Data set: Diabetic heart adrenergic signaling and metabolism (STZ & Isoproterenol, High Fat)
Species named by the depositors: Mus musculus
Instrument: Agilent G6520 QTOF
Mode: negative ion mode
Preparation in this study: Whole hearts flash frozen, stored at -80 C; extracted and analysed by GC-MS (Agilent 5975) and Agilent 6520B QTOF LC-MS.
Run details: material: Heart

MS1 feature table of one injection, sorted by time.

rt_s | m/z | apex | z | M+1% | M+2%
427 | 275.107 | 1.5e3 | - | - | -
429 | 389.307 | 1.1e3 | - | - | -
430 | 249.040 | 1.5e3 | - | - | -
430 | 286.913 | 1.4e3 | - | - | -
430 | 288.909 | 7.0e2 | - | - | -
431 | 327.031 | 8.5e2 | - | - | -
432 | 227.200 | 7.1e2 | - | - | -
433 | 265.150 | 7.7e2 | - | - | -
434 | 407.155 | 7.9e2 | - | - | -
434 | 316.879 | 7.1e2 | - | - | -
435 | 198.956 | 1.1e3 | - | - | -
435 | 312.910 | 1.0e3 | - | - | -
435 | 290.063 | 8.0e2 | - | - | -
435 | 519.114 | 7.1e2 | - | - | -
436 | 599.234 | 1.2e3 | - | - | -
436 | 176.983 | 8.7e2 | - | - | -
436 | 230.918 | 7.1e2 | - | - | -
438 | 465.139 | 1.3e3 | - | - | -
438 | 227.202 | 7.2e2 | - | - | -
439 | 288.910 | 6.9e2 | - | - | -
441 | 176.898 | 1.4e3 | - | - | -
441 | 111.001 | 1.1e3 | - | - | -
441 | 210.932 | 9.1e2 | - | - | -
441 | 173.959 | 8.9e2 | - | - | -
441 | 257.926 | 8.6e2 | - | - | -
441 | 265.147 | 8.2e2 | - | - | -
441 | 272.105 | 7.5e2 | - | - | -
443 | 274.054 | 1.3e3 | - | - | -
443 | 227.130 | 1.2e3 | - | - | -
443 | 161.843 | 9.1e2 | - | - | -
443 | 217.096 | 7.6e2 | - | - | -
444 | 177.043 | 1.5e3 | - | - | -
444 | 171.138 | 8.3e2 | - | - | -
444 | 196.905 | 7.3e2 | - | - | -
446 | 316.884 | 7.0e2 | - | - | -
446 | 329.291 | 6.9e2 | - | - | -
449 | 1159.992 | 1.2e3 | - | - | -
450 | 274.056 | 8.8e2 | - | - | -
451 | 329.286 | 9.4e2 | - | - | -
451 | 120.035 | 7.7e2 | - | - | -
453 | 199.806 | 7.4e2 | - | - | -
455 | 209.070 | 1.1e3 | - | - | -
455 | 61.990 | 9.3e2 | - | - | -
456 | 193.056 | 1.2e3 | - | - | -
456 | 130.994 | 7.7e2 | - | - | -
457 | 192.068 | 7.5e2 | - | - | -
458 | 248.975 | 1.4e3 | - | - | -
458 | 129.093 | 1.1e3 | - | - | -
458 | 202.056 | 7.7e2 | - | - | -
460 | 938.004 | 9.7e2 | - | - | -
464 | 275.108 | 1.5e3 | - | - | -
465 | 345.095 | 1.2e3 | - | - | -
465 | 245.045 | 8.5e2 | - | - | -
466 | 235.001 | 9.0e2 | - | - | -
467 | 286.915 | 1.3e3 | - | - | -
467 | 465.133 | 1.2e3 | - | - | -
467 | 196.906 | 8.6e2 | - | - | -
467 | 422.231 | 7.0e2 | - | - | -
470 | 176.899 | 1.2e3 | - | - | -
470 | 209.069 | 1.1e3 | - | - | -
471 | 210.934 | 1.2e3 | - | - | -
472 | 272.884 | 1.0e3 | - | - | -
472 | 984.996 | 8.7e2 | - | - | -
472 | 215.093 | 8.0e2 | - | - | -
473 | 599.234 | 1.1e3 | - | - | -
473 | 316.882 | 9.0e2 | - | - | -
473 | 261.060 | 7.3e2 | - | - | -
475 | 174.060 | 1.0e3 | - | - | -
475 | 120.039 | 9.9e2 | - | - | -
475 | 138.940 | 7.9e2 | - | - | -
475 | 290.063 | 7.3e2 | - | - | -
475 | 407.155 | 7.0e2 | - | - | -
478 | 275.105 | 1.4e3 | - | - | -
479 | 389.309 | 1.0e3 | - | - | -
481 | 367.244 | 1.0e3 | - | - | -
482 | 115.077 | 1.8e3 | - | - | -
482 | 286.907 | 9.3e2 | - | - | -
483 | 136.935 | 1.4e3 | - | - | -
485 | 381.090 | 1.2e3 | - | - | -
485 | 274.054 | 1.2e3 | - | - | -
486 | 235.002 | 9.8e2 | - | - | -
486 | 230.921 | 8.4e2 | - | - | -
486 | 171.103 | 7.6e2 | - | - | -
488 | 265.030 | 1.0e3 | - | - | -
489 | 327.030 | 8.7e2 | - | - | -
489 | 272.103 | 7.1e2 | - | - | -
490 | 465.134 | 1.2e3 | - | - | -
490 | 193.054 | 9.7e2 | - | - | -
490 | 129.057 | 8.9e2 | - | - | -
491 | 637.209 | 1.3e3 | - | - | -
491 | 248.972 | 1.3e3 | - | - | -
491 | 345.094 | 9.9e2 | - | - | -
491 | 711.941 | 8.0e2 | - | - | -
492 | 157.124 | 8.1e2 | - | - | -
492 | 173.959 | 7.3e2 | - | - | -
493 | 208.072 | 1.8e3 | - | - | -
494 | 300.138 | 1.6e3 | - | - | -
495 | 300.135 | 1.6e3 | - | - | -
495 | 225.151 | 1.4e3 | - | - | -
495 | 265.158 | 9.2e2 | - | - | -
497 | 249.042 | 1.1e3 | - | - | -
497 | 258.847 | 1.0e3 | - | - | -
497 | 345.089 | 9.1e2 | - | - | -
498 | 991.948 | 7.9e2 | - | - | -
498 | 171.138 | 7.6e2 | - | - | -
499 | 248.975 | 1.2e3 | - | - | -
499 | 306.854 | 8.9e2 | - | - | -
499 | 208.936 | 8.4e2 | - | - | -
500 | 198.957 | 7.9e2 | - | - | -
501 | 248.899 | 1.1e3 | - | - | -
501 | 195.811 | 8.2e2 | - | - | -
502 | 202.054 | 1.0e3 | - | - | -
502 | 444.134 | 8.2e2 | - | - | -
506 | 938.993 | 7.8e2 | - | - | -
506 | 255.029 | 7.4e2 | - | - | -
507 | 275.107 | 1.3e3 | - | - | -
507 | 325.028 | 1.3e3 | - | - | -
507 | 138.943 | 9.7e2 | - | - | -
507 | 265.027 | 8.9e2 | - | - | -
507 | 140.934 | 7.1e2 | - | - | -
508 | 176.926 | 7.2e2 | - | - | -
509 | 177.040 | 1.4e3 | - | - | -
510 | 235.000 | 9.3e2 | - | - | -
510 | 227.201 | 8.4e2 | - | - | -
510 | 288.889 | 8.1e2 | - | - | -
513 | 156.954 | 1.1e3 | - | - | -
514 | 194.935 | 1.1e3 | - | - | -
514 | 272.995 | 8.6e2 | - | - | -
515 | 180.999 | 1.0e3 | - | - | -
515 | 296.850 | 6.9e2 | - | - | -
516 | 392.292 | 1.1e3 | - | - | -
516 | 288.892 | 1.1e3 | - | - | -
516 | 260.846 | 8.0e2 | - | - | -
516 | 334.898 | 7.5e2 | - | - | -
517 | 150.887 | 1.0e3 | - | - | -
519 | 248.973 | 1.3e3 | - | - | -
519 | 362.822 | 8.6e2 | - | - | -
519 | 1122.020 | 7.8e2 | - | - | -
520 | 249.035 | 7.6e2 | - | - | -
521 | 306.854 | 1.6e3 | - | - | -
521 | 181.003 | 9.8e2 | - | - | -
521 | 152.884 | 8.9e2 | - | - | -
521 | 267.025 | 6.9e2 | - | - | -
525 | 204.914 | 9.3e2 | - | - | -
527 | 193.055 | 1.0e3 | - | - | -
527 | 265.030 | 9.8e2 | - | - | -
527 | 404.809 | 8.1e2 | - | - | -
528 | 389.309 | 8.4e2 | - | - | -
528 | 444.140 | 8.2e2 | - | - | -
528 | 394.850 | 7.1e2 | - | - | -
530 | 288.891 | 1.1e3 | - | - | -
531 | 573.497 | 9.8e2 | - | - | -
531 | 187.098 | 8.5e2 | - | - | -
532 | 204.970 | 8.7e2 | - | - | -
532 | 258.914 | 7.0e2 | - | - | -
533 | 198.962 | 1.8e3 | - | - | -
533 | 187.095 | 7.9e2 | - | - | -
534 | 346.849 | 1.2e3 | - | - | -
534 | 257.047 | 1.1e3 | - | - | -
534 | 176.923 | 8.3e2 | - | - | -
535 | 98.953 | 1.3e3 | - | - | -
535 | 230.920 | 1.1e3 | - | - | -
535 | 465.126 | 8.8e2 | - | - | -
537 | 984.997 | 7.1e2 | - | - | -
539 | 181.005 | 1.4e3 | - | - | -
539 | 420.776 | 7.2e2 | - | - | -
539 | 270.935 | 7.0e2 | - | - | -
540 | 174.922 | 7.0e2 | - | - | -
541 | 136.935 | 1.2e3 | - | - | -
541 | 230.924 | 7.8e2 | - | - | -
541 | 452.814 | 7.7e2 | - | - | -
542 | 134.973 | 1.3e3 | - | - | -
542 | 938.003 | 7.1e2 | - | - | -
543 | 257.049 | 9.3e2 | - | - | -
544 | 194.935 | 1.4e3 | - | - | -
544 | 362.820 | 1.3e3 | - | - | -
545 | 248.972 | 1.4e3 | - | - | -
545 | 298.840 | 9.4e2 | - | - | -
548 | 444.133 | 7.1e2 | - | - | -
550 | 177.041 | 1.3e3 | - | - | -
550 | 452.812 | 1.0e3 | - | - | -
550 | 465.132 | 9.2e2 | - | - | -
551 | 274.056 | 1.1e3 | - | - | -
551 | 193.054 | 9.4e2 | - | - | -
551 | 262.874 | 8.7e2 | - | - | -
552 | 421.229 | 7.8e2 | - | - | -
553 | 275.105 | 1.0e3 | - | - | -
553 | 510.774 | 7.8e2 | - | - | -
554 | 181.003 | 1.3e3 | - | - | -
554 | 246.979 | 1.2e3 | - | - | -
554 | 265.029 | 7.4e2 | - | - | -
556 | 176.927 | 7.4e2 | - | - | -
557 | 289.067 | 1.5e3 | - | - | -
557 | 296.846 | 1.2e3 | - | - | -
557 | 174.923 | 7.2e2 | - | - | -
558 | 316.809 | 8.6e2 | - | - | -
558 | 82.976 | 7.2e2 | - | - | -
559 | 444.137 | 8.2e2 | - | - | -
559 | 202.887 | 7.1e2 | - | - | -
559 | 440.859 | 7.0e2 | - | - | -
